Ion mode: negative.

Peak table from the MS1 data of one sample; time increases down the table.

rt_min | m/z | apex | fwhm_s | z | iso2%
1.70 | 210.895 | 1.3e1 | 5 | - | -
1.71 | 184.868 | 1.6e1 | 2 | - | -
1.71 | 477.959 | 1.3e1 | 3 | - | -
1.72 | 807.932 | 2.8e1 | 8 | - | -
1.72 | 162.986 | 1.4e1 | 4 | - | -
1.72 | 509.909 | 1.4e1 | 3 | - | -
1.73 | 410.940 | 3.8e1 | 3 | - | -
1.73 | 565.042 | 2.7e1 | 9 | - | -
1.73 | 226.876 | 1.7e1 | 9 | - | -
1.73 | 346.922 | 9.1e0 | 2 | - | -
1.75 | 152.896 | 3.2e1 | 4 | - | -
1.75 | 162.891 | 6.3e0 | 5 | - | -
1.76 | 631.162 | 2.8e1 | 4 | - | -
1.76 | 454.938 | 9.7e0 | 3 | - | -
1.77 | 183.015 | 1.7e1 | 8 | - | -
1.79 | 128.031 | 1.7e1 | 8 | - | -
1.79 | 102.952 | 1.2e1 | 5 | - | -
1.80 | 168.884 | 7.1e0 | 2 | - | -
1.80 | 452.933 | 7.0e0 | 6 | - | -
1.80 | 102.054 | 6.1e0 | 3 | - | -
1.83 | 312.109 | 4.8e1 | 2 | - | -
1.83 | 1045.320 | 2.6e1 | 5 | - | -
1.83 | 341.099 | 9.9e0 | 6 | - | -
1.84 | 456.937 | 2.8e1 | 7 | - | -
1.84 | 120.995 | 1.4e1 | 4 | - | -
1.84 | 151.892 | 7.1e0 | 5 | - | -
1.85 | 935.281 | 3.4e1 | 3 | - | -
1.85 | 1178.350 | 7.1e0 | 3 | - | -
1.87 | 306.071 | 2.8e1 | 6 | - | -
1.88 | 669.165 | 1.3e1 | 4 | - | -
1.88 | 272.079 | 9.3e0 | 4 | - | -
1.89 | 631.165 | 5.1e1 | 4 | - | -
1.89 | 649.083 | 3.4e1 | 4 | - | -
1.89 | 152.900 | 1.3e1 | 4 | - | -
1.89 | 970.200 | 1.7e1 | 5 | - | -
1.89 | 117.014 | 9.1e0 | 4 | - | -
1.89 | 685.130 | 4.1e0 | 4 | - | -
1.90 | 306.076 | 3.5e1 | 9 | - | -
1.90 | 183.012 | 1.4e1 | 6 | - | -
1.91 | 614.117 | 1.8e1 | 5 | - | -
1.92 | 326.106 | 3.7e1 | 4 | - | -
1.92 | 161.045 | 1.2e1 | 5 | - | -
1.93 | 1242.398 | 2.2e1 | 4 | - | -
1.94 | 520.071 | 2.6e1 | 4 | - | -
1.94 | 1080.335 | 7.1e0 | 4 | - | -
1.95 | 773.225 | 9.1e0 | 4 | - | -
1.96 | 178.053 | 2.3e1 | 4 | - | -
1.96 | 102.950 | 1.3e1 | 2 | - | -
1.96 | 568.065 | 1.0e1 | 5 | - | -
1.96 | 115.917 | 6.1e0 | 4 | - | -
1.98 | 1547.485 | 1.0e1 | 5 | - | -
1.98 | 128.039 | 9.1e0 | 5 | - | -
1.98 | 162.900 | 6.9e0 | 6 | - | -
1.98 | 217.861 | 5.1e0 | 8 | - | -
1.99 | 649.112 | 1.0e1 | 6 | - | -
1.99 | 178.976 | 9.1e0 | 4 | - | -
2.00 | 520.079 | 3.9e1 | 3 | - | -
2.00 | 103.917 | 1.2e1 | 7 | - | -
2.00 | 1854.594 | 5.1e0 | 5 | - | -
2.00 | 156.892 | 5.1e0 | 5 | - | -
2.01 | 161.044 | 2.9e1 | 11 | - | -
2.01 | 482.107 | 9.1e0 | 7 | - | -
2.01 | 115.923 | 5.8e0 | 4 | - | -
2.02 | 146.945 | 8.7e0 | 4 | - | -
2.04 | 1160.337 | 2.6e1 | 5 | 2 | -
2.04 | 613.153 | 1.5e1 | 5 | - | -
2.05 | 685.167 | 5.4e1 | 4 | - | -
2.05 | 1314.392 | 1.7e1 | 5 | 2 | -
2.05 | 145.931 | 1.1e1 | 3 | - | -
2.05 | 114.056 | 9.1e0 | 3 | - | -
2.05 | 853.265 | 3.0e0 | 5 | - | -
2.05 | 137.010 | 4.5e1 | 7 | - | -
2.05 | 282.085 | 3.0e1 | 3 | - | -
2.05 | 664.064 | 2.5e1 | 6 | - | -
2.05 | 612.138 | 2.3e1 | 5 | - | -
2.05 | 306.074 | 2.0e1 | 3 | - | -
2.05 | 183.015 | 1.4e1 | 4 | - | -
2.05 | 1162.360 | 3.0e0 | 4 | - | -
2.06 | 130.086 | 4.1e1 | 3 | - | -
2.06 | 1466.951 | 1.8e1 | 5 | - | -
2.06 | 102.947 | 1.7e1 | 10 | - | -
2.07 | 206.973 | 5.1e0 | 3 | - | -
2.08 | 360.023 | 3.6e1 | 5 | - | -
2.08 | 490.070 | 1.8e1 | 4 | - | -
2.09 | 1079.332 | 2.4e1 | 7 | 2 | -
2.11 | 1323.419 | 3.2e1 | 4 | - | -
2.11 | 1620.467 | 1.6e1 | 5 | - | -
2.11 | 1773.538 | 1.4e1 | 5 | - | -
2.11 | 1232.867 | 1.6e1 | 5 | - | -
2.11 | 180.910 | 6.1e0 | 4 | - | -
2.12 | 520.084 | 2.6e1 | 3 | - | -
2.12 | 1160.836 | 6.1e0 | 4 | - | -
2.13 | 1385.415 | 2.1e1 | 4 | - | -
2.13 | 685.188 | 1.8e1 | 5 | - | -
2.14 | 392.010 | 2.9e1 | 4 | - | -
2.15 | 132.870 | 5.3e0 | 4 | - | -
2.15 | 229.015 | 5.1e0 | 5 | - | -
2.17 | 341.090 | 3.2e1 | 5 | - | -
2.19 | 262.861 | 5.1e0 | 4 | - | -
2.21 | 161.047 | 2.6e1 | 3 | - | -
2.21 | 925.245 | 1.0e1 | 4 | - | -
2.23 | 102.950 | 2.1e1 | 18 | - | -
2.24 | 101.942 | 6.1e0 | 5 | - | -
2.24 | 115.924 | 6.1e0 | 5 | - | -
2.24 | 456.959 | 5.1e0 | 3 | - | -
2.25 | 565.047 | 1.1e1 | 10 | - | -
2.25 | 949.329 | 6.1e0 | 5 | - | -
2.26 | 611.136 | 3.8e1 | 7 | - | -
2.26 | 363.036 | 3.4e1 | 3 | - | -
2.28 | 490.069 | 3.1e1 | 5 | - | -
2.29 | 1320.879 | 8.1e0 | 8 | - | -
2.29 | 103.920 | 8.1e0 | 4 | - | -
2.29 | 178.982 | 8.1e0 | 4 | - | -
2.29 | 145.928 | 5.1e0 | 4 | - | -
2.30 | 490.061 | 4.2e1 | 4 | - | -
2.30 | 156.893 | 7.1e0 | 6 | - | -
2.31 | 137.008 | 5.0e1 | 125 | - | -
2.31 | 147.065 | 2.3e1 | 3 | - | -
2.31 | 360.018 | 1.4e1 | 2 | - | -
2.31 | 113.023 | 7.8e0 | 6 | - | -
2.32 | 116.928 | 2.7e1 | 53 | - | -
2.32 | 161.046 | 2.1e1 | 7 | - | -
2.32 | 138.017 | 7.1e0 | 4 | - | -
2.32 | 146.941 | 6.1e0 | 4 | - | -
2.33 | 590.019 | 1.8e1 | 3 | - | -
2.33 | 612.153 | 1.1e1 | 9 | - | -
2.34 | 218.860 | 8.8e0 | 3 | - | -
2.34 | 134.864 | 7.7e0 | 7 | - | -
2.35 | 115.920 | 6.1e0 | 5 | - | -
2.36 | 134.985 | 8.1e0 | 5 | - | -
2.37 | 165.905 | 7.1e0 | 4 | - | -
2.38 | 418.083 | 2.6e1 | 3 | - | -
2.38 | 301.098 | 2.2e1 | 4 | - | -
2.38 | 183.017 | 1.6e1 | 2 | - | -
2.38 | 162.982 | 7.1e0 | 6 | - | -
2.39 | 103.913 | 8.1e0 | 4 | - | -
2.39 | 146.936 | 8.1e0 | 6 | - | -
2.40 | 465.082 | 4.9e1 | 2 | - | -
2.41 | 119.047 | 3.0e1 | 3 | - | -
2.41 | 359.033 | 1.4e1 | 4 | - | -
2.41 | 483.055 | 1.2e1 | 3 | - | -
2.41 | 117.931 | 8.5e0 | 6 | - | -
2.42 | 180.062 | 2.8e1 | 2 | - | -
2.44 | 142.945 | 9.3e0 | 4 | - | -
2.44 | 113.023 | 6.1e0 | 5 | - | -
2.46 | 156.891 | 4.1e0 | 6 | - | -
2.47 | 161.042 | 1.1e1 | 4 | - | -
2.47 | 103.916 | 1.0e1 | 7 | - | -
2.49 | 134.987 | 1.0e1 | 3 | - | -
2.49 | 116.930 | 2.5e1 | 4 | - | -
2.51 | 611.138 | 2.2e1 | 4 | - | -
2.51 | 206.974 | 1.0e1 | 4 | - | -
2.53 | 565.048 | 1.2e1 | 4 | - | -
2.54 | 385.122 | 1.2e1 | 5 | - | -
2.55 | 170.835 | 6.3e0 | 4 | - | -
2.55 | 102.946 | 1.3e1 | 4 | - | -
2.55 | 306.074 | 1.1e1 | 5 | - | -
2.55 | 112.982 | 4.1e0 | 4 | - | -
2.57 | 147.044 | 4.6e1 | 3 | - | -
2.59 | 358.027 | 5.2e1 | 10 | - | -
2.59 | 226.873 | 1.8e1 | 3 | - | -
2.61 | 359.022 | 8.1e0 | 4 | - | -
2.61 | 162.978 | 6.1e0 | 6 | - | -
2.61 | 128.928 | 4.1e0 | 6 | - | -
2.63 | 431.110 | 1.4e1 | 3 | - | -
2.64 | 305.966 | 5.1e0 | 4 | - | -
2.65 | 156.065 | 1.9e1 | 4 | - | -
2.65 | 103.916 | 7.1e0 | 3 | - | -
2.66 | 114.053 | 1.5e1 | 3 | - | -
2.66 | 167.030 | 1.3e1 | 2 | - | -
2.66 | 368.994 | 4.8e1 | 3 | - | -
2.66 | 109.030 | 2.4e1 | 4 | - | -
2.66 | 431.036 | 1.8e1 | 2 | - | -
2.66 | 363.995 | 1.6e1 | 3 | - | -
2.67 | 108.021 | 2.6e1 | 3 | - | -
2.67 | 530.912 | 2.0e1 | 3 | - | -
2.67 | 418.976 | 1.2e1 | 2 | - | -
2.68 | 432.000 | 1.8e1 | 4 | - | -
2.69 | 322.096 | 2.9e1 | 4 | - | -
2.69 | 138.011 | 4.1e0 | 4 | - | -
2.69 | 115.034 | 3.0e0 | 3 | - | -
2.70 | 103.921 | 7.1e0 | 3 | - | -
2.71 | 152.899 | 1.0e1 | 4 | - | -
2.71 | 146.079 | 9.1e0 | 2 | - | -
2.71 | 229.010 | 7.1e0 | 6 | - | -
2.71 | 161.891 | 5.1e0 | 4 | - | -
2.72 | 146.942 | 9.1e0 | 5 | - | -
2.75 | 101.942 | 5.1e0 | 6 | - | -
2.77 | 134.985 | 1.3e1 | 5 | - | -
2.77 | 138.054 | 4.3e1 | 3 | - | -
2.77 | 162.983 | 8.1e0 | 6 | - | -
2.78 | 134.863 | 8.3e0 | 7 | - | -
2.79 | 306.079 | 7.1e0 | 3 | - | -
2.81 | 116.927 | 3.0e1 | 19 | - | -
2.82 | 555.185 | 1.0e1 | 4 | - | -
2.83 | 359.017 | 2.6e1 | 4 | - | -
2.83 | 112.985 | 3.0e0 | 5 | - | -
2.84 | 116.929 | 2.3e1 | 4 | - | -
2.87 | 577.005 | 5.2e1 | 2 | - | -
2.87 | 353.098 | 4.9e1 | 3 | - | -
